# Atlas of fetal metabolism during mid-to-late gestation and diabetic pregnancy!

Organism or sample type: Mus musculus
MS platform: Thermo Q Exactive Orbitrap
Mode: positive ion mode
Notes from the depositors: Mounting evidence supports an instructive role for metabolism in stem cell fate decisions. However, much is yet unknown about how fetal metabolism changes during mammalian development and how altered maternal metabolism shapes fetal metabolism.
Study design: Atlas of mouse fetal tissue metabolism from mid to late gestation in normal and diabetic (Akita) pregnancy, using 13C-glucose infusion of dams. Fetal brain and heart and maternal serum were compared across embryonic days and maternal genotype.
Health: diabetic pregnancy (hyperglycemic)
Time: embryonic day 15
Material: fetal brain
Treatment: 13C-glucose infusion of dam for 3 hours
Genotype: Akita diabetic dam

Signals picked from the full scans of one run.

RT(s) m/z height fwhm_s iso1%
753 123.5943 3.2e4 26 -
753 212.0717 2.8e4 40 -
753 876.2129 2.4e4 13 -
753 833.2105 2.2e4 26 -
753 193.1332 2.2e4 90 -
753 247.1777 2.2e4 23 -
753 344.2270 1.6e4 20 -
753 246.0788 1.5e4 26 -
753 703.0808 1.5e4 20 -
753 667.1037 1.4e4 16 -
753 164.0917 1.3e4 39 -
753 130.0699 1.1e4 23 -
753 134.0810 1.1e4 90 -
753 195.0648 9.9e3 128 -
753 200.1641 9.7e3 444 -
753 274.1754 9.4e3 102 -
753 258.1094 9.2e3 23 -
753 198.1232 8.7e3 420 -
756 252.1629 1.8e5 26 -
756 212.0615 1.3e5 29 -
756 253.1662 1.2e5 26 -
756 254.1695 9.0e4 23 28
756 212.1306 8.0e4 33 -
756 174.1235 5.5e4 26 -
756 229.1541 4.9e4 23 -
756 147.0896 4.8e4 30 -
756 385.0719 3.6e4 29 -
756 256.1756 3.5e4 26 -
756 212.1390 3.0e4 26 -
756 382.1996 2.6e4 30 -
756 233.1492 2.0e4 23 -
756 407.0537 1.6e4 33 -
756 277.1986 1.1e4 114 -
756 432.2553 1.1e4 20 -
756 173.1283 1.0e4 491 -
756 188.9575 8.2e3 103 -
760 147.1244 3.6e4 30 -
760 160.0753 3.3e4 32 -
760 212.1146 3.1e4 39 -
760 284.1962 2.4e4 186 -
760 382.0138 1.9e4 32 -
760 513.1492 1.5e4 26 -
760 104.0593 9.4e3 142 -
760 180.1015 8.5e3 94 -
760 122.0601 7.9e3 302 -
763 366.0398 1.2e5 36 10
763 250.0504 1.0e5 98 -
763 177.1020 4.3e4 36 -
763 243.1369 1.9e4 53 -
763 212.0679 1.7e4 47 -
763 423.0310 1.6e4 29 -
763 316.1611 1.5e4 36 -
763 207.0917 1.4e4 36 -
763 415.2102 7.1e3 26 -
763 246.2424 6.6e3 50 -
766 191.0764 1.2e5 26 -
766 212.1254 6.5e4 23 -
766 388.0217 3.3e4 16 -
766 363.0457 2.5e4 29 -
766 266.0782 1.9e4 23 -
766 209.0688 1.5e4 19 -
766 330.0722 1.2e4 74 -
766 468.2424 1.1e4 96 -
766 217.0816 9.7e3 464 -
766 267.0710 9.5e3 26 -
769 175.1421 1.3e5 13 -
769 231.0689 3.0e4 23 -
769 289.0529 1.4e4 26 -
769 428.0356 9.7e3 66 -
769 268.1625 8.2e3 16 -
769 402.1634 6.4e3 16 -
772 175.0580 2.0e5 26 7
772 175.0937 1.9e5 16 8
772 253.1794 8.3e3 77 -
775 175.1107 1.7e5 33 -
775 175.1349 4.8e4 19 -
775 70.0651 4.1e4 23 -
775 73.0634 9.6e3 26 -
775 342.1690 7.7e3 335 -
775 103.0869 7.6e3 238 -
775 226.1072 7.5e3 214 -
775 112.0507 7.0e3 26 -
779 386.2057 1.6e5 26 15
779 158.0922 1.5e5 30 7
779 238.1142 3.1e4 26 -
779 130.0974 2.6e4 33 -
779 349.2296 2.5e4 16 -
779 213.0744 2.4e4 23 -
779 237.0806 2.2e4 26 -
779 253.0957 2.1e4 33 -
779 254.0918 2.0e4 30 -
779 371.2116 2.0e4 16 -
779 235.0562 1.5e4 20 -
779 317.0590 1.5e4 26 -
779 179.0902 1.3e4 23 -
779 354.0349 1.0e4 61 -
779 165.0701 8.3e3 26 -
779 244.9325 7.5e3 307 -
779 134.0447 6.8e3 331 -
779 274.2731 6.6e3 43 -
